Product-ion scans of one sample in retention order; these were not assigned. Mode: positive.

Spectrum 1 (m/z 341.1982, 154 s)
326.1603 14
324.1307 10
315.1702 15
296.1869 8
272.1423 12
244.1282 100
238.0647 10
229.0997 8
227.1036 10
206.0874 8
197.0911 12
190.0890 9
189.0845 10
188.0829 9
187.1470 8
182.1146 9
176.1071 11
155.0833 8
153.0639 15
151.0880 9
147.0757 47
147.0539 8
130.0461 21
119.0468 9
117.0702 8
116.9652 9
115.0888 9
113.0757 9

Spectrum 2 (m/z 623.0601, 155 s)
559.0258 4
558.0162 34
541.0093 13
540.0073 100
478.9885 6
477.9890 40
475.9941 22
457.9841 6
455.9867 17
415.9723 14
413.9772 15
395.9639 5
393.9698 24
373.9656 4
353.9558 4
351.9596 7
331.9540 13
291.9380 4
289.9433 8
287.9469 4

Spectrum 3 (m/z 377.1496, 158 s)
375.1835 17
361.1645 9
339.1503 10
291.1524 18
276.7921 9
273.1332 9
271.1400 9
245.0770 25
244.0835 10
227.0633 27
217.0808 100
214.1123 11
199.0717 28
184.1207 8
182.0465 68
178.0780 10
171.0712 13
168.0915 8
162.0928 9
153.0673 9
150.0923 12
145.0622 9
144.0638 8
141.0658 8
133.0593 26
117.0706 11
116.0320 10
102.0547 44

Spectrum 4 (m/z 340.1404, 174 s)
322.1126 42
304.0986 61
286.0852 16
276.1120 33
260.0700 10
258.0969 60
256.0792 100
244.1391 18
240.0907 17
227.0957 11
215.0786 9
212.0903 9
210.0717 27
190.0697 30
180.0741 10
178.0715 22
172.0532 13
169.1174 9
165.0657 11
164.0692 11
161.0699 10
144.0633 18
142.0480 12
132.0672 10
130.0417 12
127.0377 13
114.0572 19
112.0379 10

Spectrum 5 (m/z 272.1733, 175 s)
270.1668 13
236.9288 6
223.9452 6
223.1534 6
212.1163 15
211.1065 100
210.9731 7
210.1227 6
204.9365 7
193.0916 6
190.0786 6
184.9532 8
183.1151 9
179.0780 6
175.1084 7
173.0910 8
170.1357 18
169.1338 38
166.9454 12
165.1091 8
165.0026 5
164.1214 8
155.1153 5
141.0654 15
117.0109 6
113.0412 6
112.0519 6
97.0678 6

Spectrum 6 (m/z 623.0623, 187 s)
559.0206 5
558.0177 32
541.0065 15
540.0070 100
478.9849 6
477.9904 41
475.9935 22
457.9822 8
455.9864 23
416.9630 4
415.9719 16
413.9752 17
395.9660 5
393.9713 26
391.9748 4
373.9667 4
353.9575 7
351.9588 9
333.9492 4
331.9529 16
311.9468 4
290.9289 5
289.9422 9
287.9484 5
269.9366 6
125.9918 4

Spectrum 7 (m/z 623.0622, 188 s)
558.0157 28
541.0084 13
540.0043 100
478.9819 4
477.9877 38
475.9928 19
457.9831 6
455.9874 18
415.9727 10
413.9771 13
395.9666 4
393.9690 25
391.9766 4
373.9629 4
353.9556 4
351.9611 10
333.9477 4
331.9521 11
291.9382 6
290.9272 4
289.9428 8
287.9483 5
269.9353 4
125.9911 4

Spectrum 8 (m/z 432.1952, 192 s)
415.1705 8
382.1894 9
377.1844 9
329.1516 8
278.1470 8
261.1180 9
244.1002 8
243.0770 8
231.0942 9
228.1228 9
225.1301 8
223.1173 12
218.1100 11
216.0897 9
215.1144 8
190.0893 11
189.0856 100
185.0949 11
183.1281 11
180.0694 10
173.0575 71
164.0633 8
162.0963 11
145.0622 16
143.0813 9
127.0873 9
124.9750 8
115.0398 8

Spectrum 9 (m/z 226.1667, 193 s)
212.9526 4
210.1286 12
209.1297 100
184.9504 6
181.1335 18
167.0269 3
154.0710 23
153.9633 4
153.1295 3
138.1277 3
137.0773 4
136.1080 5
134.1234 4
126.0746 9
125.0701 98
98.0597 6

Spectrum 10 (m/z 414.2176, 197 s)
301.1493 29
294.1517 10
286.1442 27
280.9547 11
279.1933 9
244.1284 100
227.1103 17
226.1201 10
224.9769 11
209.1052 9
198.1221 17
198.1062 14
194.1229 11
189.0851 25
183.0779 10
171.1082 10
171.0768 33
169.0929 12
155.0784 26
147.0757 25
143.0824 24
142.0892 11
138.0527 11
136.0369 9
133.0889 9
131.1110 9
127.0872 26
112.0552 14

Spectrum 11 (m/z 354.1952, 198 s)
325.1716 12
324.1646 39
309.1520 5
306.1649 5
296.1286 5
280.1709 5
248.9824 5
238.1062 9
234.1070 6
223.0969 6
215.1144 5
212.1121 19
211.1071 100
210.1139 7
189.1236 8
184.1048 5
183.1166 14
166.0966 10
165.1012 31
164.0843 6
144.1009 6
141.0692 10
128.0774 6
113.1096 6
112.0430 5
99.0570 5
98.0615 11
96.0788 6

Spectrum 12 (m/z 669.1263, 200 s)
650.2585 5
623.0351 16
622.2571 7
622.0283 100
621.7783 5
591.9307 5
558.9310 5
547.7200 5
494.9683 7
475.6917 6
473.0406 6
471.2167 6
460.2138 5
455.0290 6
357.1806 5
346.0383 48
248.0621 6
235.0036 14
226.0801 18
204.9841 5
181.0698 5
173.0520 5
147.0817 5
142.0842 6
134.0320 17
129.0975 5
112.0508 14
95.0270 9

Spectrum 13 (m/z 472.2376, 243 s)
447.2050 39
432.3956 36
425.7118 31
413.6935 31
390.6612 31
388.8606 32
350.1432 43
347.1794 41
343.1753 100
338.4174 35
318.1134 32
290.1361 32
283.1280 37
269.0402 35
268.1372 41
267.0663 30
243.1107 38
240.1334 39
239.1439 33
232.1392 48
228.1245 41
209.0925 37
205.0774 39
166.0597 81
137.8937 37
129.1032 37
127.0798 46
125.0705 39

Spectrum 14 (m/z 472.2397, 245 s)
430.7033 45
393.1608 51
367.1606 58
355.1195 50
351.8236 45
343.1778 73
325.1676 45
309.1436 60
286.1437 52
283.1196 68
282.7677 44
281.0462 55
268.1402 100
240.1439 54
223.1107 45
209.0895 95
208.1045 73
206.0798 63
205.0807 62
189.0876 59
187.0673 59
181.0919 88
179.0984 45
173.0437 49
154.0915 47
145.0500 51
136.0773 53
125.0725 45

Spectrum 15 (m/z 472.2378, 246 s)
466.7293 22
449.9487 22
433.2366 24
386.2302 21
344.1627 44
343.1716 100
338.2091 24
310.8817 24
309.1218 23
308.1426 32
301.1483 37
298.1630 22
268.1409 46
265.1309 32
251.1071 28
246.1276 21
240.1477 23
238.1150 30
211.1536 22
209.0892 24
208.1062 32
205.0814 37
182.1062 21
156.0707 26
148.0636 27
144.0613 22
143.1202 22
115.0854 44

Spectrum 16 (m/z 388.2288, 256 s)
370.2058 10
353.1898 9
352.1868 13
334.1681 15
333.1805 10
316.1568 9
306.0472 9
305.1739 10
304.1669 100
280.0194 8
238.9781 9
229.0050 9
209.1264 56
207.1119 20
205.0133 14
180.1180 11
179.1178 100
178.0620 13
169.0979 9
162.0642 18
155.0757 8
150.9802 13
141.0326 8
125.0691 18
115.0512 8
113.0347 15
112.0526 15
95.0284 8

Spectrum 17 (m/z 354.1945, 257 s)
338.1529 4
337.1603 4
336.1694 9
333.1204 5
315.1566 5
289.1637 6
284.1326 5
257.1631 4
225.1319 5
212.1075 6
211.1073 100
209.0980 11
203.1218 5
196.1033 9
192.1123 5
185.0692 4
183.1156 7
181.1054 5
180.0532 5
176.1067 5
175.0589 7
174.9709 4
168.9950 5
165.1048 9
141.0694 15
137.1075 5
110.0721 16
99.1033 5

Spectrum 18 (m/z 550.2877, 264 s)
532.2477 63
516.2547 13
515.2309 22
514.2343 100
497.2253 12
496.2249 50
491.0285 10
478.2143 11
475.0064 9
460.2121 9
436.2095 38
418.1965 10
412.2061 25
402.6757 9
394.1959 15
372.1902 15
334.1753 21
322.1451 9
308.1612 12
304.1643 43
238.1536 13
226.1558 9
224.0486 8
209.1264 65
207.1094 20
179.1172 39
112.0432 17
96.0467 10

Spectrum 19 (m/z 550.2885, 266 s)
533.2479 15
532.2513 54
515.2407 31
514.2416 100
496.2332 34
479.2146 12
478.2250 14
474.8175 11
437.2258 13
436.2065 18
418.1995 10
412.2055 23
394.1978 17
371.1915 15
334.1788 11
306.1835 10
305.1706 13
304.1674 33
292.1664 14
238.1451 10
210.1319 11
209.1273 84
209.0948 11
207.1142 41
179.1157 18
127.0383 10
126.0558 9
117.0554 11

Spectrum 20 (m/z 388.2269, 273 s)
370.1942 5
353.1860 6
352.1870 6
335.1799 3
334.1743 14
316.1664 4
306.1687 3
305.1678 11
304.1647 98
288.0419 4
239.1613 6
238.1549 50
226.1543 10
210.1317 13
209.1273 61
208.1113 12
207.1113 48
202.0921 3
181.1344 3
180.1212 10
179.1168 100
162.0677 5
154.0790 4
137.0658 4
126.0682 5
125.0700 20
112.0473 3

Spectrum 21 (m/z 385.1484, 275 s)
370.1894 9
352.1834 11
334.1760 10
316.1680 15
304.1656 100
292.1662 6
288.0363 7
238.1550 75
226.1581 7
217.1199 8
209.1284 89
207.1128 39
203.0523 11
201.1289 9
195.1079 9
190.0608 6
183.1144 8
179.1176 94
162.0669 11
156.0742 11
141.1028 12
136.0603 59
134.0264 26
125.0732 11
112.0480 12
110.0654 7
102.0545 11
97.0271 6

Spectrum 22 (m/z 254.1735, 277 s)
237.1322 4
220.1084 4
196.1148 13
195.1129 100
194.1290 41
168.1229 9
167.1174 59
166.1338 8
125.0699 19
122.0961 4
98.0595 13

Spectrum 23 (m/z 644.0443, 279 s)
512.1908 3
447.8352 5
445.8243 20
370.8652 7
368.8690 12
367.8564 3
366.8594 5
365.8613 100
350.8601 4
348.8584 12
348.0124 3
347.8522 58
290.8912 3
289.1310 4
288.8976 7
286.9021 5
285.9419 3
285.8963 22
277.3264 3
270.8930 12
268.8905 14
267.8818 19
249.8732 18

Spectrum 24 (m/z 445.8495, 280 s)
412.2203 6
393.1936 6
367.8740 6
365.8579 13
347.8479 20
334.1537 6
288.9023 6
287.8938 12
286.9023 6
285.8930 100
283.9055 15
270.9224 7
268.8875 19
267.8823 70
266.8957 5
252.9217 6
250.8903 9
249.8742 40
234.9054 9
234.8608 6
229.8687 6
216.8495 8
205.9213 5
185.0937 6
176.1206 5
172.9520 6
169.9183 5
149.0577 6

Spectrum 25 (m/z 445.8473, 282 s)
419.7018 8
365.8543 12
347.8498 25
288.9398 6
286.8953 6
285.8952 100
283.8934 13
272.1456 7
270.9280 16
269.8893 6
268.8832 20
267.8835 38
252.9184 9
250.8717 7
250.1153 6
249.8714 33
249.8051 6
247.8854 8
230.0930 8
222.1062 6
213.0598 7
196.9631 6
183.8711 6
183.1109 7
143.1146 7
138.0893 6
130.0531 6
127.0800 7

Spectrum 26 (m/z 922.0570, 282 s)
769.9754 9
706.2841 9
647.2880 15
540.2727 11
531.9265 17
530.8467 9
528.8476 17
526.7871 11
518.1783 9
489.7290 9
479.7221 9
448.8697 18
445.8271 54
443.8278 14
438.8452 10
435.8390 10
430.8652 100
415.1984 13
398.6603 9
368.9091 13
365.8686 12
350.9868 9
350.8925 66
332.8859 27
316.9214 9
196.9583 10
138.9412 11
136.9376 13

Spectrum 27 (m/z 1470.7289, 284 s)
1372.6511 4
1274.7037 4
1176.7014 5
1171.1835 4
1080.7451 3
1078.7472 13
981.7835 3
980.7769 11
968.8987 4
882.7894 15
786.8263 7
784.8244 29
768.7645 4
688.8618 4
687.1181 4
686.8480 45
590.8548 7
589.8817 7
588.8743 73
576.9955 5
490.8919 90
479.0156 6
394.9248 5
392.9165 96
392.8337 3
311.9635 5
294.9367 100
196.9611 87

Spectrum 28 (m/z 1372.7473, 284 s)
882.8069 5
784.8721 8
784.8221 7
710.9935 3
686.8430 17
674.9650 6
588.8725 64
576.9714 3
492.8979 5
490.8960 79
487.7409 4
479.0260 3
392.9145 100
391.8833 4
294.9389 68
283.0709 9
198.9634 3
196.9608 82
185.0861 4
99.9895 5
98.9833 8

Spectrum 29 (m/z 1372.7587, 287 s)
968.9034 4
882.8033 9
786.8440 3
784.8286 18
784.7814 4
777.9230 4
686.8466 26
610.8276 3
590.8687 4
588.8690 57
584.6257 3
490.8899 92
490.8257 3
479.0336 4
478.8546 3
392.9153 100
386.0293 3
294.9365 87
283.0662 3
237.1475 3
227.0741 4
196.9613 90
98.9810 9

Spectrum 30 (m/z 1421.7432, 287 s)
1176.7452 4
1078.7694 6
1078.7255 4
980.7742 11
882.8003 22
784.8235 25
771.1804 3
687.8435 3
686.8464 18
686.3295 3
669.2288 3
641.7708 4
635.7622 3
588.8684 46
492.8939 5
490.8938 40
445.8130 3
392.9140 67
335.1476 4
295.0215 3
294.9373 76
283.0729 3
196.9595 100
98.9822 5

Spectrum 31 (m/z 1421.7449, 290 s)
1176.7107 5
1078.7468 7
980.7839 9
882.7852 12
784.8106 14
688.8472 3
686.9224 5
686.8421 33
641.8101 5
588.8654 36
492.6999 3
490.8895 66
394.9281 3
392.9123 58
381.0426 5
294.9367 88
283.0581 4
196.9609 100
98.9827 13

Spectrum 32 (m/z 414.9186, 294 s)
339.1733 3
336.9267 8
334.9163 5
301.1480 4
268.1259 6
254.9472 6
244.1293 15
226.1186 4
219.0467 3
218.9399 30
169.0996 4
156.0835 4
155.0801 4
150.0702 4
149.0594 15
143.0884 4
120.9646 100

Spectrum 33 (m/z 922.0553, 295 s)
806.7687 8
789.9930 12
678.0031 8
534.8241 10
528.8343 18
481.2546 10
452.8335 8
432.8643 11
431.1208 12
430.8610 100
416.8571 12
350.8994 50
336.8797 9
332.9018 11
332.8759 20
270.9200 8
234.9122 8

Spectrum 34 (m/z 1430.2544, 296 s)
1095.8228 5
997.8401 7
997.7979 7
980.7794 5
899.8011 9
882.7944 7
808.7996 6
806.8212 7
806.7785 6
796.2009 5
784.8207 7
708.8164 10
703.8682 6
686.8572 11
605.9088 13
588.8658 24
543.7969 5
507.9131 7
490.8951 31
414.8894 7
409.9449 11
397.0343 5
392.9157 34
299.0530 8
294.9387 63
246.0931 5
196.9621 100
98.9839 8

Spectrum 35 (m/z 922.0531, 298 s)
879.2259 10
790.0016 13
543.8032 10
528.8576 28
483.7173 9
434.8766 19
434.1963 9
430.8605 100
430.2096 15
416.8553 12
383.1866 14
368.9016 16
354.8657 13
350.8949 92
332.9318 15
332.8898 16
234.9224 12
218.9456 13
196.9646 12
136.9340 9

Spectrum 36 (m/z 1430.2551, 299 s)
1193.7750 7
1100.7528 10
1078.7521 6
1008.5559 6
899.8238 7
801.8358 31
784.8157 10
708.8499 8
703.8850 12
698.1459 5
686.8411 16
648.7712 5
641.7734 5
593.0175 6
588.8653 30
507.9171 6
490.8940 32
449.0348 6
414.9062 11
414.1176 6
409.9413 12
392.9198 46
311.9592 8
296.9431 6
294.9408 100
213.9860 5
196.9607 78
116.0130 7

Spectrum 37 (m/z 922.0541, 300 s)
790.0089 7
703.0532 6
625.7786 7
598.5805 4
597.2487 6
576.2482 5
532.2401 4
529.2670 6
528.8586 11
514.8027 6
448.8704 13
434.8575 4
434.6856 4
434.4866 5
430.8649 100
416.8665 7
384.1676 7
379.9007 7
350.9009 36
332.8973 10
234.9173 5
196.9579 4
138.9357 5
136.9405 6

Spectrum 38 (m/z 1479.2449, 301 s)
1193.7418 5
997.7920 6
904.7491 4
899.8200 13
890.6970 4
882.7956 16
801.8441 8
794.6871 5
794.6523 5
784.8160 7
708.8286 14
703.8669 10
686.8439 16
641.7942 5
610.8734 5
588.8698 12
512.8820 4
507.9160 5
490.8874 21
409.9387 7
392.9085 32
311.9664 4
299.0713 5
294.9380 71
218.9444 7
198.9630 7
196.9610 100
98.9859 7

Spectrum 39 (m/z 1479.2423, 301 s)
1394.6727 5
980.7757 8
899.8412 6
890.6515 6
882.7778 9
806.7962 6
801.8555 8
792.6584 7
784.8091 6
703.8759 8
686.8596 12
672.8456 5
610.8422 4
605.9148 7
605.8776 6
588.8674 17
507.9337 13
490.9005 11
414.8979 7
409.9415 13
409.1786 5
392.9164 52
313.7696 4
311.9690 7
294.9367 74
197.1835 4
196.9597 100
98.9870 14

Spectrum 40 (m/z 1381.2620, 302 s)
1095.7780 6
988.6229 7
968.2233 7
955.0630 6
882.7941 8
826.0299 6
806.7905 7
792.6502 8
790.6697 8
708.8239 7
703.8571 12
698.0729 6
694.7012 8
686.8561 9
649.7045 8
605.8851 7
600.2408 6
588.8688 20
507.9189 11
496.2118 6
490.8885 27
414.9105 6
392.9172 42
311.9542 6
294.9354 48
196.9622 100
196.8952 6
98.9860 14

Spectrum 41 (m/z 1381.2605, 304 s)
1193.7378 9
1100.7612 6
980.7797 11
882.8045 21
801.8353 7
784.8218 13
748.6569 7
708.8181 6
705.8782 7
686.8500 10
605.9027 10
594.7889 6
588.8773 15
507.9190 24
504.3504 7
490.8871 12
417.9228 8
392.9162 73
299.8958 7
299.0702 6
296.9393 7
294.9366 86
217.7878 7
212.1006 8
201.0829 7
198.9601 15
196.9604 100
192.0667 6

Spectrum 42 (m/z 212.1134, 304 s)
195.0702 10
184.1492 6
153.0929 12
153.0662 7
149.0982 6
140.0490 8
138.1284 6
137.0736 6
126.0740 15
125.0712 100
112.8493 8
105.0333 13
98.0614 7

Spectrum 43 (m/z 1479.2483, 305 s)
1296.6909 6
1193.7546 7
1176.8590 5
1002.7529 10
906.7468 6
904.7816 9
882.8096 8
801.8470 6
708.8245 7
703.8778 12
686.8325 16
649.7490 7
610.8499 9
605.8834 7
588.8669 13
539.2580 6
507.9099 7
498.8791 8
490.8971 24
414.9029 5
409.9324 8
392.9144 31
311.9605 9
294.9368 100
279.0394 6
212.0960 7
196.9615 100
98.9841 15

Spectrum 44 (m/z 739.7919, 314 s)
642.7578 4
580.2725 3
495.2704 4
448.8476 6
446.8203 9
445.8300 84
366.8672 6
365.8619 100
363.8661 4
350.8590 4
348.8399 4
347.8512 65
345.8563 8
332.8931 3
315.1206 3
300.9229 4
288.9024 4
285.8909 10
268.8970 5
265.8982 3
250.8830 3
175.1178 4

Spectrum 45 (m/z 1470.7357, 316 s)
1178.7607 3
1176.7003 4
1042.6694 3
980.8081 9
882.7909 7
814.0477 5
786.3065 4
784.8266 22
774.2045 4
708.8357 7
692.9592 4
686.8501 23
610.8662 3
588.8683 51
532.2764 4
512.8703 5
490.8948 63
394.9217 4
392.9117 48
383.0764 4
296.9601 4
295.1593 3
295.0494 4
294.9405 100
261.0369 4
197.9734 4
196.9594 59
185.0822 5

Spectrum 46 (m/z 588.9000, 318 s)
586.0336 4
559.0325 4
558.0061 17
476.0005 5
441.2226 3
433.1736 3
413.6964 4
389.6964 3
299.1861 3
298.1240 4
280.1361 3
198.9642 4
196.9605 100
162.1001 3
98.9846 74

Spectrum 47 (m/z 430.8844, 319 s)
390.1969 7
350.8948 16
345.1649 5
336.0421 5
334.1746 5
317.1429 4
270.9291 100
259.0090 5
252.9212 39
242.1750 6
234.9079 38
234.8334 4
220.1006 5
219.1132 6
217.1323 7
217.0749 4
208.9663 5
192.9625 4
190.9615 33
177.0229 5
173.0316 4
172.9531 13
159.1129 6
157.0600 8
156.0609 4
154.9442 17
148.0629 5
136.9300 35

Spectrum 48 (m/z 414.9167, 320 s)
407.6812 4
372.1371 4
345.1515 5
334.1366 4
318.8945 7
317.1563 4
304.1452 4
300.8848 8
286.1559 5
279.1482 5
263.1258 4
256.9373 15
254.9540 15
245.1392 7
238.8803 4
226.1245 5
220.9153 6
218.9416 11
197.0920 4
189.0802 4
165.0644 4
155.0797 10
149.0594 15
141.0906 6
138.9814 5
132.0663 4
127.0844 4
120.9654 100

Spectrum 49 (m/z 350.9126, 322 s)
332.8876 6
293.9296 7
288.9328 9
273.9318 8
270.9289 94
268.8952 7
265.1325 7
255.1258 6
252.9183 45
252.1540 6
234.9086 37
216.9055 14
208.9700 17
207.9099 6
203.1714 5
198.0845 7
195.1044 5
190.9617 100
186.0622 7
181.1019 10
172.9508 58
172.9251 6
170.9070 5
154.9401 37
142.0855 6
136.9342 9
114.0277 9
98.9847 6

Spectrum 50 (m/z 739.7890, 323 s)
447.8291 5
446.8210 7
446.6791 3
445.8238 72
443.8240 3
368.8658 5
367.8548 4
366.8653 7
365.8615 100
363.8603 8
350.8640 4
349.8615 10
348.8591 4
348.8377 3
347.9484 3
347.8515 59
347.8141 4
286.9178 3
285.8941 9
268.8820 6

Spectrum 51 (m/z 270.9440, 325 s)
258.9237 6
252.9209 28
250.8840 9
238.0690 6
232.8765 7
232.8430 6
226.0703 6
213.9821 8
208.9739 15
208.9440 8
197.0676 6
190.9634 100
179.2201 7
174.0999 6
173.0929 6
173.0019 9
172.9494 27
154.9423 47
152.8942 6
147.0530 7
145.1042 8
136.9254 24
130.0477 7
126.9844 6
124.1187 7
123.0779 6
118.9195 12
105.0740 6

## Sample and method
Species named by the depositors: Colostethus panamansis
Acquired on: maXis
Study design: Bacterial isolates cultured from the skin of Panamanian rocket frogs were extracted and profiled by LC-MS/MS to map metabolites onto a 3D frog model. Isolates come from dorsal and ventral body regions of four frogs. Controls include an R2A medium blank and pure compounds.
Sample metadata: medium: R2A broth; extract: ethyl acetate; setting: ventral skin
Study: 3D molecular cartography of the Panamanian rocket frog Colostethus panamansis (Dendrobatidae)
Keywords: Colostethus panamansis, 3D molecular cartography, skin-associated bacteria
